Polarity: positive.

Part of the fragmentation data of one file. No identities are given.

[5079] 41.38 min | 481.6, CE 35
**+++ (>30%)** 465.7, 469.9
**++ (10-30%)** 391.8, 464.5, 469.3, 470.7
**+ (<10%)** 240.1, 294.8, 353.0, 377.9, 395.5, 408.9, 423.0, 439.0, 463.4, 466.8, 471.9, 472.8

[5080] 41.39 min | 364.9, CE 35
**+++ (>30%)** 320.0, 321.0, 322.0, 346.1, 347.2, 355.4, 364.5
**++ (10-30%)** 213.0, 252.3, 288.3, 306.0, 306.9, 322.8, 337.3, 338.3, 344.3, 356.2, 362.1

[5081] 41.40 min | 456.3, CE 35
**+++ (>30%)** 399.0, 411.9, 412.9, 436.0, 438.0, 439.7, 446.8, 447.6
**++ (10-30%)** 171.0, 199.0, 328.4, 383.2, 396.0, 415.0, 440.7, 441.4, 444.2, 444.9

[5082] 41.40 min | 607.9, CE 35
**+++ (>30%)** 476.9, 489.3, 522.4, 532.1, 539.2, 544.1, 548.2, 563.1, 563.9, 587.7, 589.3, 590.0, 593.1, 595.6, 596.4, 598.6, 599.4, 607.9

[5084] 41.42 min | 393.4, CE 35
**+++ (>30%)** 185.0, 213.0, 302.8, 320.8
**++ (10-30%)** 287.2, 320.2, 326.2, 381.3, 383.9
**+ (<10%)** 281.2, 288.2, 303.8, 321.9, 349.2, 352.1, 375.2, 384.8, 387.3

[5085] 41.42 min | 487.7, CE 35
**+++ (>30%)** 243.1, 469.2, 470.3, 472.5, 475.9, 478.6
**++ (10-30%)** 353.2, 354.0, 356.4, 359.5, 417.0, 418.5, 443.1, 443.9, 446.2, 471.4, 476.8, 488.0

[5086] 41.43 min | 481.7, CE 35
**+++ (>30%)** 391.9, 464.3, 465.8, 469.8, 470.6
**++ (10-30%)** 237.3, 240.0, 353.2, 377.8, 408.6, 420.7, 422.9, 438.3, 439.1, 467.1, 472.0, 475.4
**+ (<10%)** 473.5

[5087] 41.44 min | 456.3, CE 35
**+++ (>30%)** 438.4, 439.4, 444.7, 446.0, 447.0, 447.8
**++ (10-30%)** 363.8, 366.0, 383.0, 411.9, 413.9, 429.4, 437.6, 440.3, 441.1, 441.9, 443.7, 449.7

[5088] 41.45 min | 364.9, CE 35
**+++ (>30%)** 213.1, 288.3, 293.2, 305.0, 320.8, 321.9, 346.4, 347.2, 352.6, 355.1, 355.9, 364.5, 365.2
**++ (10-30%)** 185.1, 246.9, 307.0, 320.0, 345.2

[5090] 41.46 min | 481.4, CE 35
**+++ (>30%)** 465.6, 469.6
**++ (10-30%)** 353.2, 391.9, 423.0
**+ (<10%)** 237.3, 240.1, 325.1, 352.3, 395.9, 409.0, 421.0, 436.1, 437.1, 440.3, 463.3, 466.8, 472.3

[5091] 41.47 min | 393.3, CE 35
**+++ (>30%)** 185.1, 213.1, 302.9, 320.6
**++ (10-30%)** 287.0, 288.3, 320.0, 321.7, 374.8, 381.2, 383.9, 386.8
**+ (<10%)** 275.0, 303.9, 326.0, 349.0, 351.8, 384.7

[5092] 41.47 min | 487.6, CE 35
**+++ (>30%)** 443.2, 469.1, 470.3, 478.3
**++ (10-30%)** 215.2, 243.1, 359.1, 413.4, 415.1, 418.4, 422.1, 427.8, 430.2, 446.0, 472.2, 476.0, 479.4, 487.9

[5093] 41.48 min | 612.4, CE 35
**+++ (>30%)** 499.5, 537.9, 539.8, 540.6, 592.5, 594.0, 595.2, 596.8, 599.9, 601.2, 603.1, 604.0
**++ (10-30%)** 534.1, 542.8, 553.8, 570.8, 598.3, 612.6

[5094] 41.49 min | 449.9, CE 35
**+++ (>30%)** 406.0, 432.2, 433.2, 440.6
**++ (10-30%)** 322.9, 330.8, 346.0, 377.0, 377.7, 393.3, 405.1, 407.0, 421.9, 423.8, 431.1, 434.4, 438.6, 449.9

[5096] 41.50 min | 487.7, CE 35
**+++ (>30%)** 470.1, 473.2, 477.4, 487.9
**++ (10-30%)** 215.0, 243.2, 260.1, 359.4, 366.7, 444.0, 445.0, 446.5, 447.3, 468.9, 470.9, 472.1, 478.4, 479.3

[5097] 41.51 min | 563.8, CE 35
**+++ (>30%)** 453.4, 501.8, 502.4, 545.3, 554.3, 555.1
**++ (10-30%)** 317.2, 395.9, 435.1, 472.1, 473.9, 476.9, 494.3, 506.1, 519.9, 546.2, 551.4, 552.1

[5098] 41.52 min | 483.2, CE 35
**+++ (>30%)** 471.1, 474.2
**++ (10-30%)** 408.9, 439.9, 465.3, 466.4, 473.1, 482.9
**+ (<10%)** 237.1, 392.9, 410.0, 419.2, 423.3, 439.0, 441.0, 472.1, 475.0, 476.6

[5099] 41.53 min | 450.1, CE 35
**+++ (>30%)** 323.2, 359.9, 381.2, 421.7, 431.7, 435.0, 440.8
**++ (10-30%)** 322.1, 346.1, 362.8, 375.9, 404.9, 406.0, 424.8, 432.6, 439.1, 443.2, 449.9

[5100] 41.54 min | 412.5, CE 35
**+++ (>30%)** 327.8, 367.9, 385.5, 403.0
**++ (10-30%)** 244.8, 344.6, 353.2, 368.9, 386.8, 404.0, 412.7
**+ (<10%)** 227.0, 285.9, 322.0, 340.2, 394.2, 395.2, 399.0

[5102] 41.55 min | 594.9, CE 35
**+++ (>30%)** 467.8, 476.7, 509.0, 534.3, 537.8, 553.5, 576.3, 582.5, 585.7
**++ (10-30%)** 462.4, 520.0, 520.8, 522.7, 538.6, 574.7, 577.1, 578.9, 584.3

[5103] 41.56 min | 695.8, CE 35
**+++ (>30%)** 686.2
**+ (<10%)** 473.5, 555.2, 566.7, 588.5, 622.1, 677.8

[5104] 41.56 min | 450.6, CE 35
**+++ (>30%)** 322.0, 323.1, 431.9, 433.1, 435.4, 440.8, 441.5
**++ (10-30%)** 199.1, 360.7, 377.0, 377.8, 381.1, 382.5, 385.0, 405.3, 406.1, 406.9, 424.7

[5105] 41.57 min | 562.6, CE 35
**+++ (>30%)** 544.8, 553.3, 554.1
**++ (10-30%)** 517.8, 545.6, 546.6, 550.5
**+ (<10%)** 288.2, 472.2, 489.7, 498.5, 499.5, 504.4, 519.7, 520.7, 541.9, 543.8, 547.5

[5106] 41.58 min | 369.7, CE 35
**+++ (>30%)** 242.2, 242.8, 326.0, 344.4, 352.2, 361.0, 363.5, 369.8
**++ (10-30%)** 297.1, 310.9, 325.0, 326.9, 328.1, 343.0, 345.9, 351.1, 354.6, 360.1

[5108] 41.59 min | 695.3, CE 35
**+++ (>30%)** 686.2
**+ (<10%)** 353.2, 473.5, 537.2, 555.3, 566.6, 588.5, 621.9, 630.7, 677.4

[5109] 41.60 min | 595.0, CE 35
**+++ (>30%)** 576.4, 577.4, 582.8, 585.6
**++ (10-30%)** 410.4, 520.6, 522.1, 523.1, 523.8, 530.7, 531.8, 534.3, 538.1, 553.1, 574.8, 581.0, 583.8, 594.7

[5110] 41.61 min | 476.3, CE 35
**+++ (>30%)** 447.8, 457.4, 458.4, 459.7, 464.2, 465.8, 467.1, 468.0
**++ (10-30%)** 294.9, 356.9, 411.3, 418.3, 432.4, 433.1, 456.1, 462.9, 464.9, 470.0

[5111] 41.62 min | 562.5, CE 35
**+++ (>30%)** 553.3, 554.0
**++ (10-30%)** 543.7, 544.7, 545.4, 546.5
**+ (<10%)** 288.1, 472.2, 490.0, 498.1, 499.2, 500.3, 504.5, 518.4, 519.5, 547.3, 549.6, 550.4

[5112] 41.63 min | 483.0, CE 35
**+++ (>30%)** 470.8, 471.5, 474.2
**++ (10-30%)** 393.0, 410.0, 419.0, 465.2, 466.5, 476.5
**+ (<10%)** 294.9, 408.8, 420.1, 438.7, 439.8, 464.4, 468.3, 473.3, 482.8

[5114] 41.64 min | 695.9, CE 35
**+++ (>30%)** 686.3
**+ (<10%)** 473.5, 555.2, 566.7, 588.5, 621.9, 677.3

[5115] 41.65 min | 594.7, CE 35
**+++ (>30%)** 521.1, 537.8, 550.3, 551.1, 576.2, 577.1, 580.1, 580.9, 582.3, 585.1, 585.9, 594.8
**++ (10-30%)** 410.3, 502.3, 552.1, 567.2, 568.6, 575.1

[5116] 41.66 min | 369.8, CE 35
**+++ (>30%)** 242.8, 352.1, 361.1, 369.9
**++ (10-30%)** 260.3, 281.8, 297.8, 311.9, 324.9, 325.9, 342.7, 343.6, 345.8, 351.2, 355.1, 360.1, 363.1, 363.9

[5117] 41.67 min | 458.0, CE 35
**+++ (>30%)** 329.2, 414.2, 416.1, 439.5, 440.3, 441.6, 443.4, 445.9, 448.1, 449.0, 457.7
**++ (10-30%)** 240.1, 417.3, 437.6, 442.8, 445.0, 446.8, 451.9

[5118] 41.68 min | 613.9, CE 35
**+++ (>30%)** 529.3, 539.9, 541.5, 549.8, 569.6, 572.8, 588.9, 595.1, 596.0, 597.0, 599.2, 600.0, 602.0, 602.8, 603.4, 604.3, 605.2, 613.8

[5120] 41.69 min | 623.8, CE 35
**+++ (>30%)** 605.5, 606.4
**++ (10-30%)** 263.2, 332.0, 344.3, 431.1, 541.1, 551.0, 553.6, 579.8, 581.4, 607.6, 614.2, 615.1
**+ (<10%)** 235.1, 403.2, 560.4, 598.1

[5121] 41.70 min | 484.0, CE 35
**+++ (>30%)** 356.9, 466.1, 471.9, 474.3, 475.0
**++ (10-30%)** 299.0, 314.0, 393.8, 409.9, 419.9, 423.8, 439.8, 440.8, 442.0, 467.5, 469.0, 473.7, 483.8

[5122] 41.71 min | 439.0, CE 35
**+++ (>30%)** 221.1, 249.1, 334.9, 348.8, 379.0, 394.3, 395.8, 413.6, 420.0, 421.0, 422.4, 425.8, 427.0, 429.5, 430.6, 439.0
**++ (10-30%)** 423.7, 424.9

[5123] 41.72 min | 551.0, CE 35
**+++ (>30%)** 360.3, 431.4, 508.2, 532.7, 538.6, 541.7
**++ (10-30%)** 423.9, 432.4, 458.2, 477.8, 479.8, 481.7, 485.5, 507.0, 533.5, 534.2, 539.5, 551.0

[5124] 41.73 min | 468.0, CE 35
**+++ (>30%)** 377.8, 408.9, 458.7
**++ (10-30%)** 363.9, 393.8, 395.2, 403.9, 407.9, 409.8, 423.0, 424.0, 425.2, 449.2, 450.2, 452.8, 453.5, 455.8, 456.8

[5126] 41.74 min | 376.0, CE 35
**+++ (>30%)** 246.8, 249.0, 250.0, 264.7, 331.0, 331.8, 332.9, 349.9, 358.0, 366.4, 375.8
**++ (10-30%)** 305.1, 334.0, 348.0, 350.9, 360.8, 364.1, 367.0

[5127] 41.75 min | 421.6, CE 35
**+++ (>30%)** 317.0, 331.0, 331.9, 348.6, 349.6, 402.9, 404.2, 411.6, 421.7
**++ (10-30%)** 303.2, 348.0, 354.0, 361.0, 362.1, 376.9, 378.5, 379.9, 412.7

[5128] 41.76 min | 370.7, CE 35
**+++ (>30%)** 243.0, 244.0, 325.7, 326.9, 328.7, 343.1, 345.0, 352.0, 353.0, 355.3, 360.8, 361.9, 364.8, 370.6
**++ (10-30%)** 314.9, 327.7, 346.7, 359.2

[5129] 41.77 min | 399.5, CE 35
**+++ (>30%)** 312.2, 335.0, 339.1, 342.1, 343.8, 344.5, 355.0, 355.9, 371.9, 373.0, 381.2, 382.1, 383.0, 384.1, 385.0, 390.0, 390.8, 399.8

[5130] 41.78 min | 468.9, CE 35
**+++ (>30%)** 382.3, 450.3, 451.1, 456.6, 459.7
**++ (10-30%)** 284.0, 352.3, 378.9, 394.8, 395.7, 405.0, 411.4, 424.0, 425.0, 426.8, 454.0, 460.5, 468.6

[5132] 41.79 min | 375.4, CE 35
**+++ (>30%)** 118.9, 217.9, 246.8, 248.0, 330.7, 331.9, 349.8, 357.0, 358.2, 365.8, 375.0, 375.8
**++ (10-30%)** 235.6, 248.9, 316.9, 346.8, 363.2, 364.4

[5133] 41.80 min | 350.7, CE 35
**+++ (>30%)** 223.8, 260.0, 262.7, 280.0, 281.9, 305.9, 306.9, 307.9, 309.1, 323.0, 324.8, 327.8, 332.3, 333.2, 341.1, 342.0, 348.3, 351.0

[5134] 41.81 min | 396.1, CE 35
**+++ (>30%)** 352.0, 352.8, 378.0, 386.8, 395.7
**++ (10-30%)** 303.0, 311.9, 331.8, 339.2, 354.6, 368.0, 370.6, 376.0, 382.8, 385.9, 387.6, 390.5, 394.5

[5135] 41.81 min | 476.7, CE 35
**+++ (>30%)** 411.0, 457.4, 459.2, 464.3, 467.2, 467.8
**++ (10-30%)** 398.4, 411.9, 413.0, 432.0, 456.0, 458.2, 460.2, 461.7, 462.8, 466.2, 468.6, 470.4

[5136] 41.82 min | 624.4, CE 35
**+++ (>30%)** 580.6, 605.6, 606.5, 612.4, 614.9
**++ (10-30%)** 344.4, 508.9, 532.3, 550.8, 552.4, 558.6, 563.7, 579.7, 604.1, 607.6, 608.9, 611.3, 613.4

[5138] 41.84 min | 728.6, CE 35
**+++ (>30%)** 288.2
**++ (10-30%)** 711.6
**+ (<10%)** 271.3, 386.3, 441.3, 499.5, 554.3, 710.6

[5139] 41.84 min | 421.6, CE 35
**+++ (>30%)** 316.8, 330.9, 331.9, 348.1, 348.8, 376.8, 378.0, 392.7, 402.8, 412.0
**++ (10-30%)** 361.0, 366.0, 379.8, 394.0, 403.8, 405.7, 406.8, 410.0

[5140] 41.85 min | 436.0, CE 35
**+++ (>30%)** 426.8, 427.5
**++ (10-30%)** 331.9, 345.9, 362.9, 391.1, 392.2, 417.3, 418.1, 420.9, 435.7
**+ (<10%)** 199.0, 363.7, 376.0, 378.2, 381.0, 424.0, 429.5

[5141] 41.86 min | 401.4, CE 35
**+++ (>30%)** 328.8, 346.9, 356.6, 358.0, 359.2, 382.9, 384.1, 392.0, 393.0
**++ (10-30%)** 274.1, 327.8, 346.0, 375.7, 385.0, 386.1, 389.0, 390.0, 398.2

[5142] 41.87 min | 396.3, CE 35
**+++ (>30%)** 312.4, 352.9, 379.2, 386.9
**++ (10-30%)** 281.2, 321.8, 323.5, 324.2, 325.0, 329.8, 334.8, 337.3, 338.5, 339.7, 350.9, 351.9, 378.1, 387.7

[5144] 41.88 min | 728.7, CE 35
**+++ (>30%)** 288.2
**++ (10-30%)** 711.5
**+ (<10%)** 271.3, 386.3, 403.3, 441.2, 499.4, 554.3, 710.6

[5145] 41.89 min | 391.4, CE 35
**+++ (>30%)** 347.8, 382.2, 382.9
**++ (10-30%)** 227.1, 319.4, 333.4, 347.2
**+ (<10%)** 175.0, 213.1, 242.2, 288.4, 311.6, 318.6, 332.8, 346.3, 352.1, 352.8, 373.2

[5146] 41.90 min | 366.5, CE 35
**+++ (>30%)** 185.0, 213.0, 214.0, 288.2, 289.1
**++ (10-30%)** 186.1, 215.0, 290.3
**+ (<10%)** 187.1, 216.0, 281.1, 282.2, 283.3

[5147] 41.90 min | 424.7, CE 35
**+++ (>30%)** 334.0, 351.7, 352.7, 354.1, 357.3, 359.6, 364.0, 366.9, 379.8, 380.9, 382.0, 397.5, 399.7, 406.3, 412.6, 415.0, 416.0, 424.8

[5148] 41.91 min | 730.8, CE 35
**+++ (>30%)** 288.2, 289.3, 290.2
**++ (10-30%)** 712.7, 713.6
**+ (<10%)** 271.2, 272.2, 386.4, 387.3, 441.1, 442.2, 443.3, 500.4, 501.6, 555.4, 556.4, 711.7

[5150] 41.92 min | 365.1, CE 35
**+++ (>30%)** 185.2, 213.1, 288.3
**+ (<10%)** 186.2, 214.0, 258.8, 281.3, 289.4
